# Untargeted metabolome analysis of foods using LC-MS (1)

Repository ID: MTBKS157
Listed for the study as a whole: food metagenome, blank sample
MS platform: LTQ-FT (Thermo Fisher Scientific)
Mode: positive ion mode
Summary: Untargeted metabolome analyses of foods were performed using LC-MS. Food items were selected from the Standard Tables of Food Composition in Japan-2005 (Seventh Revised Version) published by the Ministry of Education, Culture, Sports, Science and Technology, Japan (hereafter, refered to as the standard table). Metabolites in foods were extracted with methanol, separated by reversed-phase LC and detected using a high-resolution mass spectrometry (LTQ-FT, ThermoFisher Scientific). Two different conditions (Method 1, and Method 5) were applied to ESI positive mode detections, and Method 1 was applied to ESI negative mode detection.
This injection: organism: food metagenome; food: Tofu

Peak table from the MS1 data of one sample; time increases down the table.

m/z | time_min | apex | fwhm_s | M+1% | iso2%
597.922 | 10.05 | 3.9e4 | 25 | - | -
777.894 | 10.05 | 3.1e4 | 9 | - | -
613.841 | 10.08 | 4.1e4 | 9 | - | -
690.571 | 10.08 | 3.8e4 | 6 | - | -
770.746 | 10.35 | 3.3e4 | 14 | 70 | -
872.286 | 10.42 | 5.4e4 | 16 | 83 | -
861.302 | 10.42 | 3.1e4 | 14 | 77 | -
934.354 | 10.42 | 2.9e4 | 14 | 105 | -
518.171 | 10.52 | 2.7e4 | 10 | 17 | -
310.913 | 10.63 | 2.6e4 | 8 | - | -
342.861 | 10.74 | 6.0e4 | 9 | - | -
690.549 | 10.74 | 4.1e4 | 9 | - | -
484.792 | 10.74 | 3.9e4 | 14 | - | -
620.767 | 10.74 | 3.6e4 | 16 | - | -
704.729 | 10.74 | 3.4e4 | 14 | - | -
789.196 | 10.74 | 3.2e4 | 8 | - | -
310.913 | 10.74 | 3.0e4 | 6 | - | -
536.806 | 10.74 | 2.7e4 | 13 | - | -
468.818 | 10.74 | 2.7e4 | 19 | - | -
332.843 | 10.74 | 2.5e4 | 14 | - | -
840.705 | 10.74 | 2.4e4 | 16 | - | -
274.873 | 10.76 | 4.9e4 | 8 | - | -
552.780 | 10.76 | 4.0e4 | 13 | - | -
568.754 | 10.76 | 3.3e4 | 13 | - | -
688.755 | 10.76 | 3.0e4 | 11 | - | -
736.678 | 10.76 | 2.5e4 | 14 | - | -
636.742 | 10.79 | 4.1e4 | 13 | - | -
242.925 | 10.79 | 3.6e4 | 24 | - | -
400.831 | 10.79 | 3.2e4 | 16 | - | -
720.702 | 10.79 | 3.0e4 | 13 | - | -
258.899 | 10.81 | 7.7e4 | 11 | - | -
652.715 | 10.81 | 3.7e4 | 16 | - | -
788.691 | 10.81 | 3.6e4 | 16 | - | -
424.953 | 10.81 | 3.5e4 | 14 | - | -
500.766 | 10.81 | 3.4e4 | 14 | - | -
394.601 | 10.81 | 3.3e4 | 9 | - | -
856.679 | 10.81 | 3.0e4 | 11 | - | -
804.664 | 10.81 | 2.9e4 | 14 | - | -
772.716 | 10.81 | 2.9e4 | 16 | - | -
820.639 | 10.81 | 2.6e4 | 13 | - | -
502.220 | 10.81 | 2.4e4 | 13 | - | -
834.748 | 10.84 | 4.2e4 | 25 | - | -
310.913 | 10.84 | 3.5e4 | 8 | - | -
304.150 | 10.84 | 3.4e4 | 11 | - | -
584.728 | 10.84 | 3.2e4 | 13 | - | -
416.805 | 10.84 | 2.7e4 | 17 | - | -
956.615 | 10.84 | 2.3e4 | 11 | - | -
986.697 | 10.84 | 2.2e4 | 22 | - | -
614.811 | 10.87 | 7.1e4 | 28 | - | -
789.208 | 10.87 | 5.6e4 | 19 | - | -
598.837 | 10.87 | 3.6e4 | 27 | - | -
424.963 | 10.87 | 2.7e4 | 9 | - | -
460.377 | 10.87 | 2.4e4 | 16 | - | -
700.771 | 10.87 | 2.1e4 | 20 | - | -
766.895 | 10.89 | 3.0e4 | 5 | - | -
378.900 | 10.89 | 2.8e4 | 28 | - | -
666.825 | 10.89 | 2.5e4 | 27 | - | -
630.785 | 10.92 | 9.8e4 | 22 | - | -
1003.215 | 10.92 | 8.2e4 | 12 | 41 | -
690.543 | 10.92 | 7.4e4 | 13 | - | -
613.823 | 10.92 | 7.3e4 | 9 | - | -
462.862 | 10.92 | 6.0e4 | 27 | - | -
789.189 | 10.92 | 5.3e4 | 13 | - | -
552.444 | 10.92 | 4.7e4 | 16 | - | -
478.973 | 10.92 | 4.0e4 | 9 | - | -
546.961 | 10.92 | 3.9e4 | 9 | - | -
920.710 | 10.92 | 3.7e4 | 8 | - | -
698.909 | 10.92 | 3.6e4 | 8 | - | -
1155.164 | 10.92 | 3.5e4 | 14 | - | -
395.012 | 10.92 | 3.4e4 | 8 | - | -
530.986 | 10.92 | 3.4e4 | 8 | - | -
496.807 | 10.92 | 3.2e4 | 14 | - | -
614.948 | 10.92 | 3.2e4 | 9 | - | -
562.934 | 10.92 | 3.2e4 | 11 | - | -
630.922 | 10.92 | 3.1e4 | 9 | - | -
613.808 | 10.92 | 3.0e4 | 11 | - | -
678.706 | 10.92 | 2.9e4 | 9 | - | -
462.999 | 10.92 | 2.8e4 | 8 | - | -
784.732 | 10.92 | 2.8e4 | 19 | - | -
987.242 | 10.92 | 2.8e4 | 12 | - | -
714.884 | 10.92 | 2.7e4 | 8 | - | -
568.986 | 10.92 | 2.7e4 | 30 | - | -
1239.127 | 10.92 | 2.7e4 | 9 | 59 | -
1139.193 | 10.92 | 2.5e4 | 11 | - | -
867.200 | 10.92 | 2.5e4 | 12 | - | -
866.834 | 10.92 | 2.5e4 | 11 | - | -
500.999 | 10.92 | 2.4e4 | 25 | - | -
394.599 | 10.92 | 2.3e4 | 11 | - | -
960.953 | 10.92 | 2.3e4 | 37 | - | -
886.761 | 10.92 | 2.2e4 | 24 | - | -
919.253 | 10.95 | 7.1e4 | 11 | 36 | -
1087.177 | 10.95 | 6.5e4 | 12 | 41 | 28
682.799 | 10.95 | 4.8e4 | 28 | - | -
1071.203 | 10.95 | 4.5e4 | 12 | 31 | -
750.786 | 10.95 | 3.4e4 | 28 | - | -
410.986 | 10.95 | 2.9e4 | 11 | - | -
682.936 | 10.95 | 2.6e4 | 8 | - | -
834.886 | 10.95 | 2.5e4 | 8 | - | -
782.871 | 10.95 | 2.3e4 | 8 | - | -
1019.189 | 10.97 | 6.9e4 | 12 | 44 | -
